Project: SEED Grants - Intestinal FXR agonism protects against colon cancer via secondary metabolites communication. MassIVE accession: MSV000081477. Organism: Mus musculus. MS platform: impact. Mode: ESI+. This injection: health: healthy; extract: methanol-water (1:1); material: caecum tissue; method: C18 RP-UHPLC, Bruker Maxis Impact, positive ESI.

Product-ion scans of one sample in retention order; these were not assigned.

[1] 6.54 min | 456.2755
182.0956 3
183.1008 21
184.1052 6
191.0408 1
196.1123 10
197.1184 100
198.1217 11
210.1281 5
211.1336 41
212.1391 10
282.2787 2
330.1778 2
335.1902 1
389.2165 1
441.2502 5
442.2554 2
453.2938 2
454.2939 1
456.2747 39

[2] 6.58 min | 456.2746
83.0860 3
140.0688 2
161.1293 3
165.0884 3
182.0948 8
183.1024 67
184.1037 13
189.1637 2
193.1190 3
194.9228 4
196.1120 14
197.1187 100
198.0806 3
198.1226 14
199.1246 2
204.1420 3
210.1270 8
211.1351 51
212.1360 9
213.2047 3
220.0519 3
228.9234 3
259.2014 3
266.1414 2
282.2796 4
303.2368 2
321.2449 3
387.2664 3
390.2896 3
390.4317 2
409.7585 3
420.2208 3
441.2524 6
453.2826 5
454.2891 4
456.2768 32

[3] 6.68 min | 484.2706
182.0950 1
183.1024 3
196.1118 11
197.1182 100
198.1217 14
211.1340 2

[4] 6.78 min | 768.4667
182.0956 13
183.1025 100
184.1061 14
197.1191 1
277.2126 2
349.2408 1
377.2307 4
441.2277 4
456.2365 2
459.3089 1
475.3019 1
477.3244 5
478.3226 1
495.3302 1
578.3503 1
579.3487 1
732.4440 2
766.4612 1

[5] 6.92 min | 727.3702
159.0671 1
181.1003 2
182.1058 7
183.1090 1
198.1031 3
199.1082 19
200.1127 3
326.1511 3
344.1609 2
436.2245 2
453.2279 18
454.2345 100
455.2375 34
456.2415 5
599.2840 1

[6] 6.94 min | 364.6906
122.0603 6
133.0991 6
146.0585 7
151.0751 6
157.0463 5
162.0855 8
163.0673 9
164.0689 16
165.0772 8
167.0208 9
168.0938 13
169.0944 18
170.0980 6
172.0718 9
174.0528 23
177.0789 6
181.0991 37
182.1049 100
183.0696 6
183.1095 23
190.0125 6
199.1064 21
200.1117 11
200.9837 6
241.1921 7
255.0560 6
274.1447 14
294.1175 6
294.8748 8
326.1487 8
343.1541 22
344.1588 52
345.1672 18
352.1240 6
353.1372 13
354.1420 24

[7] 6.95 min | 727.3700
150.0595 1
181.0986 3
182.1046 8
183.1080 1
198.0998 4
199.1085 19
200.1136 4
326.1518 3
344.1622 3
436.2228 3
452.2219 1
453.2285 23
454.2340 100
455.2379 31
456.2410 5
598.2742 1
599.2844 1

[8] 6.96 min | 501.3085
121.0995 1
132.1008 1
134.0172 1
134.1058 1
135.9694 1
136.0762 1
137.0616 1
179.1047 1
187.0133 1
189.0737 1
194.1122 2
195.1043 1
196.1088 7
197.1190 78
198.1229 15
200.0159 1
207.0945 2
210.1254 8
211.0924 2
211.1345 100
212.1372 16
213.1393 3
247.1017 1
313.2679 2
337.2743 3
351.0240 1
351.2340 1
374.1966 2
375.1989 2
428.0582 1
438.3032 2
457.2982 1
486.2841 3
497.2688 1
499.2975 2
501.3072 16

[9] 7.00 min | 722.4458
89.0608 3
133.0833 7
135.0723 3
147.0794 3
155.0850 4
179.1454 3
203.1887 3
247.2046 3
256.1944 3
265.2530 3
291.2253 7
293.1659 3
297.1498 3
305.2127 3
310.1597 3
313.1916 2
314.1569 3
314.1874 8
347.7069 2
367.0064 3
369.1640 3
422.3219 5
423.3228 4
429.3213 4
445.2524 2
492.5945 3
544.3083 3
565.1287 3
570.2811 4
571.2721 3
584.2965 5
585.3141 8
622.0590 3
699.9887 3
705.4824 3
722.4437 100

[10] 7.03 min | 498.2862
196.1119 4
197.1182 47
198.1214 8
210.1284 6
211.1340 100
212.1375 17
213.1412 1
483.2638 2
498.2867 27

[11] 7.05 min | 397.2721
130.9974 18
142.9993 18
149.0113 13
161.0080 14
167.0353 19
170.9926 28
173.0127 15
174.9901 31
181.0502 16
183.1019 27
185.0085 41
189.0058 60
191.0013 34
195.0694 21
199.0264 20
203.0221 46
205.0161 17
213.0417 13
215.0578 28
217.0469 17
271.0862 15
284.0915 17
289.0971 13
333.1537 18
335.1676 55
336.1777 21
337.1833 51
338.1866 24
339.2183 24
353.1802 28
354.1959 31
355.1944 100
356.1968 21
357.1966 12
357.2303 15
397.2701 15

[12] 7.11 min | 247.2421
79.0545 1
91.0559 3
93.0696 5
105.0719 2
107.0853 7
109.0997 2
117.0586 2
121.1002 2
131.0718 1
135.1161 2
146.0599 4
149.1351 4
154.0782 2
155.0835 1
157.0864 2
163.1449 2
166.0760 1
168.0896 1
177.0765 5
177.1637 2
178.0850 2
178.1660 1
181.0854 2
182.0956 5
183.1027 3
188.0666 1
195.1038 1
196.1132 16
197.1180 100
198.1212 18
211.1346 12
212.1410 4
247.2422 2

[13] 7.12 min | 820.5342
210.1265 1
211.1336 12
212.1372 2
323.2566 3
498.2872 6
499.2894 2
519.2620 12
520.2676 100
521.2714 34
522.2735 5

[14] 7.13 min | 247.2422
81.0684 2
84.0398 2
91.0483 2
93.0703 2
105.0722 2
107.0842 3
119.0888 2
121.1019 3
129.0714 2
131.0497 2
131.0713 2
132.0829 2
146.0604 6
148.0889 2
149.1331 2
155.0858 2
159.0618 2
162.0496 2
167.0847 3
170.0995 3
177.0761 3
177.1635 2
181.0891 2
182.0934 4
183.0997 3
186.1118 1
190.0846 3
193.0838 2
194.1108 2
196.1140 18
197.1183 100
198.1208 14
210.1290 2
211.1355 11
212.1370 7
221.0784 2

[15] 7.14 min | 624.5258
289.9450 1
323.2556 58
324.2591 12
325.2615 1
331.9542 2
393.9718 3
413.9755 1
415.9717 2
455.9846 2
475.9959 2
477.9878 4
540.0073 13
541.0112 3
558.0204 4
622.0295 100

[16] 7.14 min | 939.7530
126.0526 2
132.9855 3
175.1499 3
177.1296 3
183.1159 2
197.1145 2
210.1257 3
211.1319 7
249.0790 2
262.1908 3
323.2638 3
339.2162 11
340.2294 5
341.2296 3
355.2319 3
357.2289 47
358.2417 6
375.2430 54
376.2490 4
449.7642 2
471.0919 2
499.3185 4
501.3377 3
503.0992 2
545.9959 2
577.3632 2
591.3668 3
605.2254 2
625.1373 2
635.2412 3
637.4733 3
639.4852 100
640.4905 46
641.3316 2
641.4915 11
781.0952 2

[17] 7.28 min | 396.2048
130.9978 34
143.0002 12
145.0154 15
149.0109 31
158.9970 13
169.0553 11
171.0477 13
173.0122 31
174.9931 24
176.9864 13
177.0093 15
185.0114 16
185.0464 13
187.0272 43
189.0047 45
189.0320 12
191.0206 26
201.0441 31
203.0199 35
215.0579 100
217.0436 12
229.0756 15
271.0837 18
284.0916 47
285.0918 16
286.0873 22
289.0908 16
297.1011 23
298.1059 17
351.1611 19
353.1727 12
355.2142 13
371.1858 60
372.1910 30
373.1884 30
391.1984 12

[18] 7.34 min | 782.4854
125.0956 3
153.0889 2
159.0684 1
161.1301 1
163.1104 2
172.1183 1
182.0973 17
183.0629 1
183.1026 100
184.1055 12
197.1209 1
198.1219 3
199.1467 1
203.1288 2
211.1319 4
221.1089 1
231.2172 1
232.9131 1
237.1137 1
248.1589 1
260.2115 2
274.1515 1
277.2154 2
280.8578 1
316.1253 1
332.1246 1
351.2131 1
371.7594 1
456.2310 1
468.2886 1
473.3193 2
490.3343 1
552.3337 1
659.0789 1
746.4721 1
764.4841 2

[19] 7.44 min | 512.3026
196.1111 5
197.1184 34
198.1212 7
210.1283 9
211.1342 100
212.1380 15
213.1381 1
225.1479 1
239.1649 7
483.2644 1
484.2741 1
512.3019 23

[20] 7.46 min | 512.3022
183.1020 1
196.1117 3
197.1181 32
198.1210 5
199.1225 1
210.1270 12
211.1341 100
212.1369 18
225.1499 3
239.1645 6
466.2556 1
483.2641 1
484.2667 1
497.2732 2
512.3015 25

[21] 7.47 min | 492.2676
92.0565 2
106.0710 2
106.9623 2
109.0997 3
118.0659 2
127.0388 2
131.0816 2
141.0675 2
148.0756 2
153.0592 2
162.0498 3
166.0724 2
182.0974 6
183.1040 32
184.1075 4
195.1053 15
196.1079 9
197.0767 3
197.1189 24
198.1203 3
205.0105 2
209.1158 2
210.1260 5
211.1344 100
212.1373 8
217.1229 3
228.9305 2
247.0864 2
268.1237 2
274.1487 3
330.0003 2
344.8484 2
355.6965 6
398.8473 3
468.2456 3
482.2598 6

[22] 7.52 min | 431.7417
135.0800 4
146.0599 3
151.0769 4
159.0643 2
165.0916 2
166.0797 2
167.0708 2
174.0003 2
188.1164 2
195.1074 6
196.1101 3
197.1177 6
199.1281 2
208.1064 2
209.1193 16
210.1277 6
211.1342 100
212.1389 16
213.1493 3
219.9085 2
236.1071 5
237.1144 17
239.1316 2
258.1451 2
269.1407 4
278.2137 2
301.2219 2
319.1933 9
337.1976 2
340.1487 2
341.1803 2
347.1884 2
379.2103 2
380.2099 2
414.1893 6
429.3210 2

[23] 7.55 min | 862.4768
123.1143 1
183.1020 2
197.1182 4
198.0747 2
210.1277 12
210.1880 2
211.1008 1
211.1339 100
212.1376 16
239.9293 1
277.2111 1
297.1627 1
301.0804 1
313.2733 1
317.7918 1
321.1749 1
380.1479 1
409.3102 1
419.2828 1
439.1483 1
469.2495 2
506.9250 1
511.2042 5
512.2174 3
537.2572 1
537.8367 1
564.9688 1
577.9099 1
578.9935 1
582.5958 1
594.0484 1
660.6364 1
664.2623 1
687.0972 1
694.8063 1
830.0217 1

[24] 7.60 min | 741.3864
139.0879 2
177.0784 3
182.1059 14
183.1127 19
186.0695 2
197.1157 5
198.1026 7
199.1079 17
211.1101 2
211.1332 5
212.1168 11
213.1241 42
214.1305 2
215.1353 2
239.0864 2
248.8817 2
325.9315 3
326.1561 4
328.1693 3
342.1448 2
343.1506 3
344.1641 2
358.1718 6
378.7496 2
429.1535 2
435.1060 2
452.2206 3
453.2253 14
454.2345 100
455.2385 34
456.2433 4
467.2485 7
468.2494 70
469.2545 27
470.2614 5
603.7481 3

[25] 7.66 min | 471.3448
108.0829 3
136.9866 2
142.1294 3
151.0769 8
152.0750 3
156.8937 2
170.0952 2
179.0318 3
183.1032 24
184.9918 3
192.0850 3
193.0331 3
197.1163 22
198.1048 2
198.1220 6
199.0294 4
200.0443 3
205.1187 2
211.9786 3
213.0878 3
213.9522 2
216.0530 2
258.1078 2
267.0750 3
289.2175 3
321.2783 47
322.2797 9
352.7844 3
355.2756 3
367.2084 3
387.1774 3
388.2490 2
402.0207 3
453.2676 2
469.3309 3
471.3427 100

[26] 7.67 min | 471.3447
107.0939 4
158.1526 4
174.0401 5
183.1033 32
184.1034 9
186.8788 4
189.1606 5
197.1140 14
202.0613 4
211.1266 4
211.1833 4
212.0453 4
213.0654 4
216.0391 4
227.0413 6
231.0336 4
232.9796 5
242.0547 4
263.2331 5
268.0336 4
275.0873 4
281.1149 4
307.9887 4
309.1858 4
312.8540 4
321.2774 27
322.2838 5
346.9003 4
368.8339 4
373.2769 4
380.2488 4
386.2318 4
401.3547 4
407.7660 4
466.2202 4
471.3452 100

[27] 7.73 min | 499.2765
195.1027 2
196.1121 5
197.1186 30
198.1214 6
209.1178 1
210.1269 19
211.1341 100
212.1369 16
283.1517 2
362.7082 2
481.2479 1
482.2541 16
483.2607 5

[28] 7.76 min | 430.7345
159.0664 1
195.1027 1
196.1107 1
197.1187 1
207.1039 3
210.1284 7
211.1345 100
212.1370 15
234.0917 6
235.0986 48
236.1022 9
237.1111 3
345.1728 2
380.1508 3
381.1559 1
412.1830 1

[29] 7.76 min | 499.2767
121.1031 2
124.1225 2
153.9965 2
159.0755 2
165.1149 1
166.0563 2
195.1017 3
196.1109 8
197.1185 29
198.1193 9
199.1319 1
206.0333 2
207.0091 2
207.1346 1
209.0722 2
209.1237 2
210.1271 20
211.1343 100
212.0560 1
212.1362 11
213.1428 3
283.1528 4
284.2085 1
323.0462 1
354.1721 2
363.7153 1
364.0717 1
364.9955 1
367.1858 2
481.1691 1
481.2428 2
482.2529 17
483.2621 6
484.2589 2
496.2659 3
497.3281 4

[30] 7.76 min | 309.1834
148.0754 3
166.0752 1
168.0919 2
169.0952 1
181.0901 1
182.0926 2
183.1031 1
194.0957 3
195.1039 4
196.1119 32
197.1187 100
198.1222 18
208.1057 1
210.1270 15
211.1339 98
212.1373 17
213.1380 1
218.8692 2
223.1234 2
236.8765 1
238.1458 3
248.1072 1
249.1056 4
250.1102 5
251.1149 2
263.1189 4
264.1252 12
265.1336 62
266.1357 13
268.1458 1
275.1181 1
277.0956 4
293.0898 1
295.1383 2
296.1553 6
298.1600 2

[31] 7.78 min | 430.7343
195.1031 1
196.1102 2
197.1188 3
207.1030 4
208.1094 1
210.1273 10
211.1340 100
212.1380 17
213.1410 2
234.0917 5
235.0980 55
236.1022 11
237.1119 4
267.1264 1
317.1743 2
345.1705 4
346.1753 1
377.2031 1
380.1483 3

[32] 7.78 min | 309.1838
131.0020 1
148.0769 3
155.0822 2
168.0918 1
181.0869 4
182.0954 4
183.1068 1
195.1029 7
196.1118 32
197.1184 100
198.1217 17
199.1224 1
210.1283 18
211.1340 90
211.2021 1
212.1377 15
214.0802 1
221.1228 1
223.1189 2
230.1154 1
235.1241 1
236.1277 1
238.1472 4
249.1016 3
250.1110 4
251.1136 2
261.1013 1
263.1196 1
264.1252 8
265.1344 62
266.1373 13
277.0980 4
277.1368 3
281.1306 2
295.1460 3
296.1545 4

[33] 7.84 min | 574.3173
196.1100 2
197.1180 12
198.1214 2
210.1273 12
211.1343 100
212.1378 17
213.1408 1

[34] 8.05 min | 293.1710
91.0547 7
97.0625 5
105.0662 5
121.9556 5
131.0565 6
135.1158 7
138.0894 5
164.0831 8
195.1030 5
196.1119 65
197.1182 100
198.1224 25
210.1266 20
211.1331 44
212.1326 8
213.1392 5
221.8930 7
227.1534 5
232.0827 5
238.1322 5
248.1040 5
254.1056 4
261.0158 5
263.1198 20
264.1229 13
265.1272 9
269.0880 4
275.1344 5
277.0581 6
278.2013 5
286.8626 5

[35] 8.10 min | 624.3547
210.1277 3
211.1346 30
212.1376 7
269.9383 1
289.9453 2
331.9569 2
393.9714 4
413.9803 2
415.9743 3
455.9888 2
475.9950 3
477.9896 5
540.0074 12
541.0120 2
558.0183 3
622.0298 100

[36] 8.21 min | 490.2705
161.0987 1
166.0738 1
168.0886 1
195.0441 1
197.1180 8
198.1200 2
210.1283 11
211.1341 100
212.1373 15
212.9081 1
213.1387 2
222.1275 1
307.1090 2
335.2047 1
346.2038 1
353.1893 1
353.7049 14
354.2022 5
363.1719 3
367.8902 1
386.1939 1
400.2020 1
412.1758 3
413.1808 1
420.2359 1
434.2415 1
435.2441 2
436.2485 9
437.2598 3
487.3691 1

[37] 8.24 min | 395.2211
116.9814 24
131.0012 38
134.9947 20
140.9839 15
145.0150 21
148.9619 28
149.0086 13
153.0214 29
156.9805 19
157.0153 15
158.9950 25
161.0099 20
162.9906 15
167.0344 24
170.9950 50
172.9924 24
173.0099 36
174.9891 91
176.9866 21
177.0050 43
179.0049 18
181.0514 20
185.0117 32
187.0238 19
189.0074 100
191.0022 26
191.0240 26
199.0274 19
203.0230 33
209.0835 21
217.0366 17
313.1702 14
327.1640 18
365.1961 14
367.2015 28
369.1950 15

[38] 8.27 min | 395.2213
116.9721 26
134.9936 20
143.0062 14
147.0094 10
148.9625 25
149.0101 15
150.9555 18
153.0222 24
157.0186 13
158.0143 10
158.9995 11
162.9918 14
163.0276 10
169.0339 17
170.9966 23
173.0099 23
174.9910 100
175.9916 11
176.9843 41
177.0037 30
181.0551 12
184.9865 12
185.0139 20
187.0022 10
189.0069 92
191.0029 39
193.0501 13
199.0275 26
203.0218 24
209.0838 22
213.0423 17
313.1703 19
329.1719 13
331.1805 16
347.1866 11
367.2026 30

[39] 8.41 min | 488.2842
109.1428 7
129.0158 7
132.9890 5
159.1120 5
160.9881 8
161.0600 5
162.9884 6
166.0786 6
168.0896 5
171.1248 5
173.0901 5
176.0367 5
179.0170 5
195.1030 4
197.1188 15
197.1690 7
198.1317 5
201.1311 5
210.1229 14
211.1344 100
212.1366 12
221.1321 5
234.1257 5
251.0442 5
263.1382 6
271.0050 6
281.7973 5
285.9213 5
299.1809 5
359.8085 6
363.1627 6
371.1935 5
386.6892 8
425.7517 5
483.2631 6
485.2955 5

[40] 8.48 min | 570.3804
81.0687 7
117.9635 8
148.9077 5
159.0790 6
179.0720 5
183.0993 7
196.1126 8
197.1169 45
198.1235 22
202.9279 6
206.1103 7
210.1272 23
211.1359 100
212.1369 14
243.1767 7
259.0025 5
260.8590 5
263.1445 7
279.0929 6
303.2006 5
304.9448 6
305.1454 5
305.8233 6
320.8323 6
355.9774 6
356.2278 6
380.7369 6
404.6996 7
404.7848 6
436.8676 6
471.2747 5
475.8696 7
488.7425 6
490.6615 6
515.3940 6
570.3789 52
